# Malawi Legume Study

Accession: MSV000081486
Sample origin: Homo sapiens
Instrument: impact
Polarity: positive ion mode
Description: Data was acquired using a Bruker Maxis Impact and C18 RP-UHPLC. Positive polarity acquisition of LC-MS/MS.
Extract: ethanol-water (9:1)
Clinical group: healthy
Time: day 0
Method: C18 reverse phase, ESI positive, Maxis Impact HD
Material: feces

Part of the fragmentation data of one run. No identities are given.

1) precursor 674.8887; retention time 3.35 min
strong (>30%): 89.058 133.086 177.117 666.376 666.876
medium (5-30%): 87.043 95.046 125.059 179.090 239.148 245.123 283.176 371.224 375.216 398.249 415.512 460.963 492.292 526.290 558.332 567.382 573.942

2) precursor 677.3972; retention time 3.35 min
strong (>30%): 89.060 90.063 133.084 177.114 239.150 371.230 674.353 674.887
medium (5-30%): 113.057 151.092 219.118 241.138 250.140 294.165 327.195 337.102 375.202 415.259 666.381 666.877 675.392 675.891

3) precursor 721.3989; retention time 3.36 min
strong (>30%): 133.085 710.403 721.392
medium (5-30%): 89.059 90.063 104.052 121.014 176.031 181.101 189.042 221.141 239.154 269.144 283.172 481.264 602.023 710.921 711.398 718.390 718.895 719.373 719.408

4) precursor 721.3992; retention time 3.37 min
strong (>30%): 721.395
medium (5-30%): 133.085 710.401 710.905 711.402 718.383 718.887 719.387
weak (<5%): 89.058 134.090 175.095 177.113 305.171 309.151 349.162 365.140 394.227 437.246 525.285 595.333 697.387 719.480

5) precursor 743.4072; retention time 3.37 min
strong (>30%): 743.404
medium (5-30%): 133.083 177.109 304.127 393.201 415.254 437.231 459.282 481.257 512.891 518.943 605.148 679.371 708.900 714.802 732.412 732.917 733.420 740.397 740.908 741.432 741.502

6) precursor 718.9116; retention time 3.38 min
strong (>30%): 89.060 133.087 481.266 707.930 710.405 710.894 711.411
medium (5-30%): 87.043 177.111 214.934 221.133 243.117 283.184 290.129 303.164 393.206 404.721 437.247 525.287 637.323 667.106 696.351

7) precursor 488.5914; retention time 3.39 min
strong (>30%): 89.061 486.585 486.920 488.590
medium (5-30%): 87.040 133.081 166.090 169.017 172.077 177.121 221.130 243.115 265.134 319.663 321.116 334.116 362.119 378.402 387.205 413.505 473.123 479.714

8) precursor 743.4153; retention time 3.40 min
strong (>30%): 743.406
medium (5-30%): 89.060 133.086 349.185 732.411 732.916 740.394 740.910 741.417 741.899
weak (<5%): 177.105 184.071 283.173 295.152 392.019 463.251 481.262 521.270 569.312 643.021 734.418 741.055

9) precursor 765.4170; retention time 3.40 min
strong (>30%): 765.419
medium (5-30%): 89.062 133.087 212.134 376.140 393.200 477.997 484.124 519.209 520.220 626.655 637.333 685.248 742.967 754.443 754.942 762.406 762.454 762.927 763.015 763.422 763.911

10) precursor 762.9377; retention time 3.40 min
strong (>30%): 87.043 89.061 133.088 140.070 177.113 327.154 349.193 443.137 481.259 511.265 519.200 519.238 582.704 678.746 684.143 732.873 754.435 754.937 762.935
medium (5-30%): 168.074 361.995 569.316

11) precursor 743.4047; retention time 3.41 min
strong (>30%): 743.407
medium (5-30%): 89.060 133.088 177.112 732.408 732.916 740.397 740.908 741.420
weak (<5%): 87.046 127.888 219.114 221.136 349.174 481.265 525.285 698.363 710.390 733.421 739.965 740.328 741.866

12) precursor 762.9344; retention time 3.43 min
strong (>30%): 89.059 177.109 277.099 481.256 591.311 754.426 754.938 755.427
medium (5-30%): 133.085 287.144 301.047 325.133 327.207 379.123 415.246 423.161 437.240 455.104 526.300 711.376 752.442 755.929

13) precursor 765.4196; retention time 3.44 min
strong (>30%): 765.419
medium (5-30%): 133.083 754.433 754.935 755.429 762.412 762.934 763.437
weak (<5%): 89.057 112.106 175.094 177.113 221.139 277.093 283.187 437.237 481.254 570.307 604.179 718.420 755.935 761.974

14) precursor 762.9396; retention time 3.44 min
strong (>30%): 89.060 133.079 526.307 754.430 754.930 760.465
medium (5-30%): 87.042 178.118 189.045 239.150 293.145 344.160 349.180 375.219 525.295 569.322 570.008 611.319 650.510 665.117 743.383 748.526

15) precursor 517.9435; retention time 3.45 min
strong (>30%): 516.281 517.945
medium (5-30%): 89.059 121.106 131.070 133.083 166.088 210.111 240.158 261.092 272.898 305.155 349.183 362.701 372.035 392.780 404.191 409.208 502.894 510.618 511.436 515.936

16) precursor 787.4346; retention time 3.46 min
strong (>30%): 785.443 787.436
medium (5-30%): 89.057 133.085 168.037 207.056 349.187 525.292 776.446 776.948 784.424 784.860 784.939
weak (<5%): 177.104 432.174 437.241 481.228 481.265 558.624 637.444 642.447 777.446

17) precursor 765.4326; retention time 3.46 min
strong (>30%): 89.059 133.086 134.092 754.427 762.411 762.921 763.418 763.449
medium (5-30%): 90.062 229.155 233.078 316.177 403.243 438.102 481.275 520.202 592.453 595.336 616.904 697.359 755.468 756.423

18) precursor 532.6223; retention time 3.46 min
strong (>30%): 89.060 133.085 525.287 530.611 530.947 532.615
medium (5-30%): 137.061 177.111 181.037 239.975 243.120 255.166 261.133 349.169 387.084 398.126 421.132 437.230 469.161 481.262 523.266 529.289

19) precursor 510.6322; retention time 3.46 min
strong (>30%): 89.058 133.085 177.113
medium (5-30%): 84.078 87.043 107.075 113.065 134.088 135.071 195.122 196.006 288.118 293.847 333.189 355.137 411.120 415.252 433.255 437.224 477.251 484.567 496.964

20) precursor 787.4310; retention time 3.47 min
strong (>30%): 784.948 787.433
medium (5-30%): 89.059 133.085 243.119 776.432 776.933 778.443 784.420 785.428 785.467
weak (<5%): 131.077 175.091 204.068 375.203 437.234 439.757 525.298 569.328 723.211 774.949 777.451

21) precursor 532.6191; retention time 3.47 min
strong (>30%): 532.618
medium (5-30%): 89.059 133.086 144.075 173.094 177.110 226.783 233.064 349.183 412.131 437.234 439.041 475.255 481.257 498.176 500.882 511.293 526.300 530.554 530.616 530.784 530.947

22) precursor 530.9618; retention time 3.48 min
strong (>30%): 87.043 89.061 133.084 174.931 175.108 233.071 277.097 375.203 377.196 437.238 525.957
medium (5-30%): 161.090 217.108 251.081 349.194 370.735 435.988 490.220 509.963 525.265 528.772 529.364

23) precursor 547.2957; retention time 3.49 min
strong (>30%): 89.058 545.289 545.618 547.302
medium (5-30%): 90.061 133.085 166.093 177.110 197.113 207.055 215.075 261.134 263.798 331.178 437.239 458.339 463.252 530.977 538.994 539.961 540.630 545.391

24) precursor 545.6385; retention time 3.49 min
strong (>30%): 89.058 133.088 207.056 331.222 393.211 437.235 478.391 522.374 539.969 540.648 540.774
medium (5-30%): 99.043 161.115 199.056 261.121 309.157 349.180 387.172 402.224 411.739 457.251 489.914

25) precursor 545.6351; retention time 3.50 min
strong (>30%): 89.059 133.085 177.113 437.237 481.270 540.308 540.634
medium (5-30%): 134.091 180.099 210.116 217.110 251.077 371.165 372.037 393.210 439.659 482.244 500.015 525.286 537.973 538.303 539.962

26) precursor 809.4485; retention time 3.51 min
strong (>30%): 806.932 806.968 809.446
medium (5-30%): 133.085 177.109 272.161 334.986 411.204 415.206 467.502 481.266 494.187 525.281 547.339 601.189 613.350 659.354 784.433 798.466 798.969 806.436 807.456

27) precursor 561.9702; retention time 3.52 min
strong (>30%): 559.964 560.300 561.969
medium (5-30%): 89.061 117.087 126.091 133.086 177.116 230.053 251.080 261.133 263.098 305.153 331.184 439.238 444.770 481.258 494.342 530.961 555.248 558.984 559.297

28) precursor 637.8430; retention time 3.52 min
strong (>30%): 229.156
medium (5-30%): 120.080 127.957 141.067 183.151 202.010 207.055 216.012 255.855 258.103 339.216 469.236 489.978 501.269 502.224 503.294 515.554 523.781 545.309 583.300 584.314 635.292

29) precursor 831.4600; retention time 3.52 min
strong (>30%): 133.086 828.982 831.461
medium (5-30%): 89.052 141.054 189.044 366.174 376.202 414.903 416.931 443.513 508.283 573.279 608.977 646.296 725.840 815.340 820.448 820.598 821.451 828.447 829.477

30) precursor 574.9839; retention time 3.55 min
strong (>30%): 89.057 133.085 221.143 233.068 362.347 437.236 460.239 477.082 491.857 541.378 545.343 562.251 569.308 569.642 570.017 572.623 574.977
medium (5-30%): 102.067 393.228 397.317 492.268 572.399

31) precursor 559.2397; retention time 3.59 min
strong (>30%): 180.102 303.171
medium (5-30%): 124.074 181.105 304.175
weak (<5%): 129.102 156.008 178.066 219.137 258.104 277.281 294.087 301.153 305.170 312.105 343.170 378.028 396.955 415.123 432.128 471.106 554.243

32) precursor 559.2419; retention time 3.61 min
strong (>30%): 180.102 303.171
medium (5-30%): 120.083 124.075 181.103 304.172
weak (<5%): 80.898 156.012 211.130 216.146 251.106 256.074 302.143 305.172 332.168 378.921 415.125 417.089 437.264 481.223 544.788 556.044

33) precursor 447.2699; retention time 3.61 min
strong (>30%): 447.273
medium (5-30%): 99.042 107.089 113.949 118.087 120.083 173.131 202.077 218.145 248.962 252.061 272.108 280.085 296.997 315.016 345.035 370.126 402.150 411.293 430.248 431.337 439.725

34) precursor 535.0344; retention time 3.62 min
strong (>30%): 302.986 535.035
medium (5-30%): 84.082 144.083 145.103 182.943 183.951 188.074 201.960 234.124 301.972 302.953 303.991 304.994 319.991 346.985 348.972 349.979 406.142 426.138 511.252 533.038

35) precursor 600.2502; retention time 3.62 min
strong (>30%): 180.103 303.168
medium (5-30%): 89.060 118.992 121.090 124.075 133.084 134.089 153.092 177.112 181.106 283.166 304.176 305.157 319.182 336.313 474.142 502.512 575.992 597.340 597.830 598.672

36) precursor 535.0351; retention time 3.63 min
strong (>30%): 302.990 535.039
medium (5-30%): 183.951 188.073 190.073 201.957 267.969 278.990 301.977 303.989 311.969 347.966 348.974 349.976 478.534 533.035
weak (<5%): 85.027 293.963 303.175 320.996 350.904 431.163

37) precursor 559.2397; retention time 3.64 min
strong (>30%): 180.102 303.171
medium (5-30%): 124.075 181.107 304.171

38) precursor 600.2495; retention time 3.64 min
strong (>30%): 180.103 303.168
medium (5-30%): 89.062 124.074 125.078 140.085 180.071 181.103 183.955 221.109 259.105 267.227 304.171 305.174 372.810 379.203 415.251 434.988 456.140 514.184 523.855 569.320

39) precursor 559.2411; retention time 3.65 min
strong (>30%): 180.101 303.171
medium (5-30%): 124.075 181.105 304.171
weak (<5%): 305.180

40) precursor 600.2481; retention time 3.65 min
strong (>30%): 180.103 303.169
medium (5-30%): 124.077 162.114 181.103 303.130 304.177
weak (<5%): 90.964 125.078 232.991 260.112 287.151 291.827 347.195 367.174 393.202 396.201 425.104 462.697 577.067 596.582 598.239

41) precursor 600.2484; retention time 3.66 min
strong (>30%): 180.102 303.170
medium (5-30%): 124.075 181.110 304.171 305.180
weak (<5%): 89.058 162.118 185.101 283.175 301.153 415.700 447.277 449.068 489.698 493.090 526.722 595.031 597.212 598.209

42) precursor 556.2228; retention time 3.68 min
strong (>30%): 180.101 303.170
medium (5-30%): 124.076 181.102 304.170
weak (<5%): 138.091 156.008 214.069 255.123 256.072 259.106 301.169 305.172 387.238 411.729

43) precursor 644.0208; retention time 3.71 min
strong (>30%): 87.045 88.045 117.091 132.096 133.089 134.084 142.996 178.116 202.101 303.173 343.020 354.159 396.986 416.996 429.320 526.152 527.622 561.344 619.003 622.033 629.276 641.117

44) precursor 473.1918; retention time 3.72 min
strong (>30%): 347.104
medium (5-30%): 101.091 108.041 136.071 156.059 180.042 194.116 200.108 239.046 241.011 267.118 275.084 283.225 285.128 287.087 288.074 302.254 347.053 348.113 355.226 391.136 434.815

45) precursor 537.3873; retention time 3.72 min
strong (>30%): 537.395
medium (5-30%): 130.082 133.099 159.116 187.146 236.074 261.131 271.861 337.251 345.725 374.039 378.933 386.063 393.956 441.085 457.344 483.355 500.320 501.361 511.021 520.378 525.676

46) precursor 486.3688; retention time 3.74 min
strong (>30%): 486.370
medium (5-30%): 304.344 451.350 466.248 468.359 469.239 469.363 484.300
weak (<5%): 112.084 164.008 239.161 273.003 280.979 291.132 297.113 338.119 359.074 390.077 397.317 448.129 484.154 484.245

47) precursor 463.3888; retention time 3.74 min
strong (>30%): 463.387
medium (5-30%): 110.064 129.104 235.050 255.049 309.179 319.036 321.253 328.837 337.936 338.113 339.048 346.052 384.225 384.834 393.188 404.169 427.370 428.350 441.750 445.378 446.343

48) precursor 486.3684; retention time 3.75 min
strong (>30%): 486.370
medium (5-30%): 112.085 451.298 468.318 469.375 484.294
weak (<5%): 84.025 97.069 124.115 193.171 211.142 229.136 242.010 289.935 360.122 363.113 377.297 396.199 410.658 451.189 468.345 470.208

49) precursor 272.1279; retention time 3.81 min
strong (>30%): 272.127
medium (5-30%): 129.055 141.091 149.136 154.039 160.056 189.003 196.077 196.114 197.082 212.108 221.123 221.138 225.117 227.959 232.920 236.148 248.009 257.109 258.157 269.100 270.281

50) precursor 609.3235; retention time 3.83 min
strong (>30%): 180.101 303.169
medium (5-30%): 137.088 164.075 181.060 181.107 238.842 241.090 272.094 295.117 301.156 304.175 317.126 358.147 413.210 450.935 484.247 485.221 487.667 525.791 605.082 607.322

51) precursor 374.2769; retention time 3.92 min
strong (>30%): 355.263 356.266
medium (5-30%): 159.118 213.165 374.277
weak (<5%): 121.102 131.084 133.101 145.101 147.116 161.131 171.116 185.133 199.150 207.135 241.196 245.153 247.169 261.184 319.243 337.253 357.270

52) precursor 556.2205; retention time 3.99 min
strong (>30%): 301.156
medium (5-30%): 142.023 162.113 211.087 291.754 301.118 302.153 421.210 548.774
weak (<5%): 192.057 227.123 230.094 243.132 259.145 273.160 332.929 388.000 409.070 487.304 501.121 546.163 554.238

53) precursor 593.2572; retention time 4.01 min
strong (>30%): 343.167 591.317
medium (5-30%): 344.166 345.170 346.171 395.228 411.227 413.238 449.257 466.238 467.242 468.247 511.206 512.214 529.212 530.216
weak (<5%): 125.002 283.141 469.236 481.470 493.191 531.224

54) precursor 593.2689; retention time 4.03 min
strong (>30%): 343.166 591.318
medium (5-30%): 211.123 344.166 413.239 431.255 467.245 511.205 529.208
weak (<5%): 147.119 196.100 225.137 239.150 343.033 355.266 411.222 464.712 466.239 509.180 525.976 547.230 553.240

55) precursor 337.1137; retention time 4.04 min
strong (>30%): 107.051 123.077 134.943 140.993 149.060 172.147 176.975 190.986 211.112 228.066 238.124 244.869 257.110 263.130 279.133 297.057 319.056 319.233 322.032 322.091 335.103 335.218

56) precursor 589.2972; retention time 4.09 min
strong (>30%): 343.165 344.170 589.302
medium (5-30%): 164.071 180.103 237.013 271.105 300.083 303.167 333.185 345.177 346.189 347.195 348.205 357.244 445.230 464.221 465.222 466.232 467.242 519.976 521.287

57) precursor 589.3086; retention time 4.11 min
strong (>30%): 343.166
medium (5-30%): 136.074 164.155 226.152 258.948 269.128 283.146 334.736 344.172 345.177 346.191 359.853 393.199 447.193 464.213 465.235 466.232 467.238 500.021 527.013 528.662 589.301

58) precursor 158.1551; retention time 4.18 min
strong (>30%): 158.155
medium (5-30%): 102.090 103.079 114.974 125.009 129.069 135.066 152.123
weak (<5%): 79.038 154.962

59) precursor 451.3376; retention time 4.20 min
strong (>30%): 451.339
medium (5-30%): 129.087 136.087 138.087 143.085 147.113 148.000 154.098 157.100 159.117 233.061 242.207 299.127 339.267 355.264 388.116 391.298 397.305 413.318 415.306 431.317 442.181

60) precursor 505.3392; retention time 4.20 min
strong (>30%): 505.340
medium (5-30%): 101.094 156.011 188.056 243.983 333.033 353.116 411.244 440.477 462.100 463.228 502.307
weak (<5%): 222.001 242.251 243.009 302.979 320.834 366.371 407.148 408.668 469.527 492.137

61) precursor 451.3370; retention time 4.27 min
strong (>30%): 154.096 379.299 451.331
medium (5-30%): 95.066 128.991 136.086 139.104 194.090 239.147 249.156 297.165 303.203 323.239 333.182 355.171 375.988 388.929 397.307 407.671 415.324 416.450 433.334

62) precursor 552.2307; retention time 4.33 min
strong (>30%): 413.240 529.214
medium (5-30%): 201.165 395.226 414.233 431.242 432.239 449.255 493.198 511.200 512.211 530.214 531.217 552.237
weak (<5%): 215.177 233.083 263.102 397.223 494.189 513.179 533.201 536.223

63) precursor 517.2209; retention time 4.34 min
strong (>30%): 142.938 162.111 517.222
medium (5-30%): 143.930 154.931 160.953 188.929 195.141 196.099 215.179 246.907 268.159 283.167 289.183 332.170 361.904 375.008 379.194 427.041 461.283 479.284 496.364
